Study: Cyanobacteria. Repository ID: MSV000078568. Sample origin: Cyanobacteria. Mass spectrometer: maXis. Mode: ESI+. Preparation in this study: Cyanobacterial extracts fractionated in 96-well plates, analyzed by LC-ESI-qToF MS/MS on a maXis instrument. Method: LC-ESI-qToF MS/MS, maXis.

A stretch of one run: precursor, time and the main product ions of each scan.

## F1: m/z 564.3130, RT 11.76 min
158.9618 576
184.8902 96
215.1219 120
226.9544 995
229.1199 88
245.0428 92
282.3190 129
294.9401 267
295.9557 92
338.3934 101
362.2435 92
362.9268 999
407.1925 96
423.3694 138
430.7765 96
430.9121 574
435.2468 116
447.2193 162
461.2300 110
461.3460 90
462.2869 83
463.3830 92
463.4944 94
466.5051 83
475.0958 90
478.5332 88
498.9037 92
507.2806 107
526.9343 96
527.4415 96
535.2734 96
535.3108 112
536.2703 110
561.8582 107
562.2446 99
562.5845 123

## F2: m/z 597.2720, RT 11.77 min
158.9655 33
226.9529 155
282.3200 29
294.9370 65
362.9249 173
430.9131 40
434.8466 30
438.7022 31
461.2364 63
465.2272 28
468.2058 29
469.2270 42
473.2330 32
482.1743 32
483.1753 70
490.2235 29
491.3787 31
493.4101 31
495.1949 78
496.2140 33
533.2885 65
534.2761 42
558.5669 34
559.2618 33
559.5914 29
561.2805 30
562.2823 58
563.2953 42
569.2297 33
569.2671 86
570.2697 53
571.2608 62
573.2764 29
594.6076 63
595.3846 90
597.2646 999

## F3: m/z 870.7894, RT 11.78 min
158.9647 177
188.0700 84
190.0512 92
198.1525 82
209.1395 96
216.9268 90
226.9512 999
255.9374 84
265.9641 92
283.8830 86
301.1966 88
329.2375 84
362.9325 179
386.2297 82
409.1509 86
412.9275 82
430.9197 247
432.9563 80
467.1566 88
469.9188 84
496.1104 121
498.9110 90
507.1420 82
537.5865 102
565.2833 86
593.2720 139
593.3074 80
601.4353 125
609.1616 84
634.8765 141
641.4971 88
702.8672 121
802.6855 107
838.8287 82
867.5739 169
868.4728 88

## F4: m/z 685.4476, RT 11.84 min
226.9471 6
683.4395 10
683.6348 5
685.4393 999

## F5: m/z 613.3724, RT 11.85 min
109.0992 53
133.9821 56
135.1155 84
158.9653 63
216.9358 69
226.9534 58
251.2346 58
253.2860 55
267.0104 78
282.3153 56
283.2699 62
314.3623 57
320.8598 54
327.3086 54
340.1638 50
341.3173 56
355.0792 57
361.3204 63
365.0790 53
375.2561 53
419.7579 48
464.6955 69
465.4380 55
500.3219 53
520.1865 57
531.4384 245
532.4408 130
533.4456 49
536.5907 54
558.5565 51
573.1656 51
576.8832 56
611.3652 999
611.4221 208
611.5663 58
613.3633 982

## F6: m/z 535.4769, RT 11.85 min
136.0749 50
158.9633 52
207.0984 46
226.9557 110
227.9589 49
252.8808 46
270.3191 47
282.2860 75
282.3094 58
284.2938 229
285.2944 174
332.9604 47
340.3583 46
362.9299 107
400.9644 54
401.9413 46
424.1526 52
448.1231 47
491.4124 50
521.4899 51
532.3704 57
532.4294 68
532.5048 46
532.8603 87
533.0172 44
533.3307 49
533.3607 81
533.5579 81
535.4713 999

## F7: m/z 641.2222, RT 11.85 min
158.9641 75
226.9502 69
283.2665 50
284.2703 58
299.2348 40
365.6953 42
369.2088 43
447.2155 41
448.2369 84
460.2162 57
461.2346 201
462.2381 89
484.7227 56
513.1652 52
515.1633 61
525.1240 60
527.1209 169
537.7392 45
539.1370 50
541.1374 55
542.1616 47
547.2678 59
558.9987 43
561.2876 90
562.2916 296
563.0196 48
563.2988 76
570.3295 41
575.1255 41
612.2260 44
613.2121 77
615.2061 99
616.2039 42
639.4086 242
639.6642 47
641.2141 999

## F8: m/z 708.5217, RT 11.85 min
108.0995 59
158.9632 65
178.2217 59
200.9532 63
221.0559 69
226.9516 125
265.9610 104
301.1899 65
309.2107 57
310.2159 60
367.2115 59
383.1404 81
411.2956 69
432.9194 85
439.1976 186
440.2078 175
481.3373 59
495.2659 999
496.2696 238
496.3324 63
497.2743 152
529.2629 63
551.3301 486
552.3342 293
553.3332 79
566.9181 61
580.3731 63
594.3651 75
607.3932 216
608.3978 161
639.4075 61
663.4574 858
664.4563 430
705.4938 91
706.6602 69
708.5122 823

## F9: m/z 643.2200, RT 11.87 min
149.0938 140
163.9917 145
165.0203 112
214.9661 179
226.9503 267
235.1229 176
335.2061 119
365.1944 112
369.1221 119
395.9879 112
433.2309 130
447.2070 171
461.2306 410
462.2346 343
463.2320 171
504.9543 145
525.1133 114
527.1325 223
539.1440 119
542.1442 174
547.2722 127
561.2734 140
562.2928 763
563.2974 299
595.1832 145
597.1656 200
606.8957 117
613.1981 304
616.1725 148
616.2096 169
639.4021 267
640.1959 114
640.4252 431
640.9412 262
641.2106 999
641.4328 114

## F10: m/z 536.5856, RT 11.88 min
129.9825 377
132.9856 482
156.9907 386
158.9643 657
184.1243 438
198.8860 456
226.9486 377
254.2925 456
265.9641 789
271.2693 386
282.2791 762
283.8242 491
284.2917 999
285.2946 447
286.2939 342
294.7844 324
296.3240 386
305.7955 315
313.1616 386
369.0954 438
400.3283 368
413.2647 342
450.5078 324
463.4191 315
468.2384 333
471.5515 350
472.9398 386
492.5606 403
494.5502 394
503.2608 333
508.5786 333
533.3466 403
533.8614 438
534.2339 333
534.7769 359
534.9426 324

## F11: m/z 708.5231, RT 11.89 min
226.9503 70
383.1380 54
439.1995 212
440.2011 111
495.2620 667
496.2655 351
497.2659 68
551.3243 563
552.3273 156
553.3322 73
607.3829 174
608.3909 83
663.4476 999
664.4531 532
665.4528 154
705.4701 61

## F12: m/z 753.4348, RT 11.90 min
226.9470 68
419.2585 48
498.9089 50
685.4300 999
686.4329 423
687.4392 126
703.4299 51
709.3751 88
711.3685 54
751.6246 46

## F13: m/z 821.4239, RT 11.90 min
156.1360 71
156.9802 63
157.0949 64
161.1089 127
163.1228 209
216.9231 80
226.9527 160
237.0783 69
242.9316 78
268.9657 64
276.9387 66
278.8961 63
300.8934 66
312.0064 63
324.1840 72
350.1837 75
362.9199 74
366.1750 89
430.9115 77
437.1946 72
440.2626 61
444.7966 71
510.7919 67
537.5630 67
567.7269 67
615.4888 75
655.6618 72
673.8873 60
685.4309 999
686.1348 64
686.3589 61
686.4266 445
687.4370 169
688.4178 61
753.4066 61
819.6649 61

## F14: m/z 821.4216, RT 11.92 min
67.0401 59
133.0708 60
157.1307 61
158.9585 67
160.1285 55
161.1017 92
162.0963 64
162.1244 60
162.1470 53
164.1517 69
213.7661 80
226.9528 369
348.9875 53
351.2703 65
362.9234 100
460.7848 57
469.9161 60
482.2874 62
485.9612 51
488.3244 64
489.3011 61
541.2822 65
546.0106 52
634.8835 53
637.3580 56
663.4444 51
685.4343 999
686.4376 414
687.4395 126
687.7400 60
688.3873 60
688.4664 68
695.5804 61
756.6920 55
758.3790 61
810.8222 57

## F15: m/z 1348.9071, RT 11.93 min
226.9541 124
266.1806 85
294.9377 118
341.0731 66
362.9244 67
430.9073 64
469.9290 64
475.2331 85
477.0874 58
498.8936 60
499.8834 80
566.8663 69
608.8981 74
685.4319 999
685.7426 74
686.4355 464
687.0147 80
687.4401 127
688.3821 58
688.4423 74
702.8670 56
727.4712 56
741.8746 63
795.8913 56
808.8456 75
821.7163 56
895.6635 60
974.6529 61
1014.3595 93
1021.8207 61
1023.3163 72
1076.7473 66
1152.7914 58
1170.7399 64
1221.6721 72
1252.8435 61

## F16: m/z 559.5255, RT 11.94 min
158.9591 54
205.7739 65
216.9244 137
226.9467 69
258.9928 92
277.1428 82
289.9094 75
301.2167 101
319.2603 67
326.9261 90
349.1480 69
351.6962 67
357.1964 62
362.9402 87
381.2621 69
420.9073 70
425.1437 60
447.2123 60
457.8638 77
463.2966 74
488.4527 59
516.5193 60
523.2305 70
529.2888 64
535.2668 64
556.3292 60
557.6052 65
559.5179 999

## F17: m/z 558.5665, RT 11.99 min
146.1246 320
219.0920 272
226.9535 999
270.2845 272
330.8528 252
344.2122 272
352.9082 224
373.1530 245
376.8952 258
385.2087 272
393.2102 347
406.9148 272
422.8939 238
467.2679 265
483.3901 272
488.3779 252
506.2360 238
516.5065 265
538.9612 272
555.3212 265
555.5646 374
556.3301 272
556.5792 197

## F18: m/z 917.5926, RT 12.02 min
90.9986 170
127.0660 204
227.0081 727
257.1628 249
269.2175 173
295.0143 332
363.0162 185
382.3995 185
431.0163 309
433.0343 185
437.2610 200
477.3071 181
519.3668 279
551.4027 238
552.4078 426
565.3845 999
566.3911 245
567.0407 309
570.3607 170
579.4033 761
580.4103 192
583.4047 294
607.3979 788
608.4138 313
609.4005 170
625.4227 433
627.4129 170
639.4409 784
640.4407 173
718.9935 177
814.0269 222
843.7665 264
885.7628 373
886.7701 222
914.9790 219
915.9532 207

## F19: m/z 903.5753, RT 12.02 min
142.8590 89
155.1926 89
159.0027 172
216.9834 143
227.0088 999
228.0098 185
245.1739 87
295.0113 138
301.2469 89
334.2894 89
363.0166 238
363.0762 91
364.0223 87
377.2830 91
429.0384 89
429.3997 123
431.0204 238
499.0267 154
521.3823 87
537.3803 199
538.3911 205
539.3771 83
539.4885 96
552.3871 96
565.3885 196
567.0173 83
623.4308 176
625.4271 181
635.0358 384
662.4651 87
703.0315 214
771.0398 147
839.0432 118
885.7852 109
899.9348 114
901.8066 107

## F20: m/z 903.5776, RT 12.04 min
159.0423 176
209.2243 83
227.0660 999
363.1081 289
431.1315 148
454.4886 77
491.4618 74
499.1503 119
503.5048 101
521.5120 101
522.5353 77
524.5375 74
537.5139 146
538.5275 385
547.5020 88
565.5306 295
566.0735 88
567.1721 102
590.2051 79
607.5646 198
622.5941 184
623.6013 229
624.6099 148
625.5812 256
626.5898 245
627.5913 74
635.1920 146
636.1981 102
703.2231 325
704.2247 94
771.2363 254
773.2131 91
885.9865 102
901.1665 110
901.6061 77
902.0386 132

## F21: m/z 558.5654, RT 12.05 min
191.1608 476
207.2050 464
217.0364 523
217.1911 523
218.0397 440
227.0675 999
229.0678 535
285.0528 595
286.9958 381
290.0588 702
295.0879 452
322.2521 440
327.0440 428
352.2804 488
353.0767 452
357.3499 559
364.1099 559
421.1152 428
423.4018 500
425.3485 464
431.0630 547
431.1622 428
434.4172 452
435.4901 762
438.7137 440
447.4207 464
470.3866 476
506.8315 488
515.5810 416
527.1028 476
555.5892 416
555.8849 428

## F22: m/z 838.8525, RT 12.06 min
136.0744 62
159.0460 317
173.1712 63
227.0669 999
228.0646 70
290.2542 60
291.3405 128
363.1098 258
424.4337 65
431.1345 283
433.1270 59
437.3838 71
497.2192 62
498.4273 76
499.1499 91
503.5101 59
510.5978 59
519.0576 62
522.8568 63
525.1161 76
538.1833 107
548.5075 82
567.1819 241
568.1780 65
569.1652 57
585.7474 105
635.0987 68
635.1987 209
690.9572 60
703.2238 320
707.5276 62
730.1511 59
771.2544 73
787.2644 59
799.9661 70
823.9137 63

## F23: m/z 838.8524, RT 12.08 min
159.0066 126
174.1426 54
177.1895 48
209.0976 63
227.0093 999
228.0138 99
266.0251 49
270.0298 50
291.2628 56
295.0139 104
305.2452 52
343.3187 54
363.0207 155
364.0218 80
431.0236 495
432.0285 128
433.0231 91
465.3324 51
494.3802 49
499.0261 223
500.0255 48
508.6928 50
565.3837 67
567.0333 639
568.0383 62
585.6049 111
635.0389 276
636.0538 63
703.0402 520
704.0341 81
716.9344 54
771.0449 106
772.0599 54
783.0594 58
832.6391 49
838.8474 63

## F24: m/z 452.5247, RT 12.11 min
178.9860 46
190.9876 60
198.2248 69
204.9780 71
216.9238 58
226.9538 64
257.0969 67
261.0175 57
265.9568 58
317.1372 51
365.2792 97
382.3118 68
385.1764 61
386.2496 53
389.1950 49
393.2021 58
401.3974 49
413.2626 103
414.2645 57
443.2521 49
450.2954 43
450.4966 61
450.7458 53
450.8387 54
452.5188 999

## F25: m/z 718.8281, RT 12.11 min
135.0063 451
155.1092 591
158.9634 892
173.1539 408
205.0892 430
225.0946 387
226.9494 999
231.1906 387
237.0983 440
242.9267 537
285.1612 537
336.9256 387
341.3161 451
352.8950 430
362.9218 892
373.8990 376
378.8990 473
430.9024 666
446.8842 387
447.9091 419
456.8634 376
461.2895 440
489.3589 451
498.8872 419
499.9106 580
515.8958 365
519.3815 430
559.2723 344
634.8671 344
642.0802 473
687.5059 451
702.8480 387
715.2754 473
715.7758 290
716.5214 559
716.8011 806

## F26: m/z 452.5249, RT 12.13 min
183.8328 89
184.8921 77
188.9817 68
190.9979 68
208.7961 85
259.0199 151
317.9024 70
345.2052 77
403.1727 68
413.2610 55
414.2730 70
421.2613 81
425.0440 87
450.2842 74
450.7432 81
452.5201 999

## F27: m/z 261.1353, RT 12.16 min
133.9587 767
171.0238 874
173.1410 838
189.9933 820
258.2025 624
259.0217 767
259.0786 749
259.1385 678
259.2813 999

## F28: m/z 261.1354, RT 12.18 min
130.1135 892
161.1457 981
179.0325 785
189.0302 731
224.1911 785
259.1479 589
259.1834 999

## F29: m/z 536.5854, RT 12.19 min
112.9859 336
159.0052 439
207.0872 413
217.1807 319
221.1409 362
244.0151 379
261.1739 319
262.3106 319
262.9331 491
266.0349 999
267.0382 345
282.3448 327
337.0148 319
359.1139 353
363.0244 319
381.4054 370
384.4200 353
399.2889 387
435.7827 534
441.3990 448
445.3450 319
449.3148 387
492.6716 698
493.6912 413
508.9564 362
514.1379 345
519.6994 508
533.4951 508
533.6560 654
533.9849 387
534.3989 336
534.6901 775

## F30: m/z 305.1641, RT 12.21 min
126.9387 548
178.7919 475
212.0956 439
235.2652 573
237.2571 463
238.2331 475
240.7561 426
263.2049 451
303.2539 609
303.2952 999
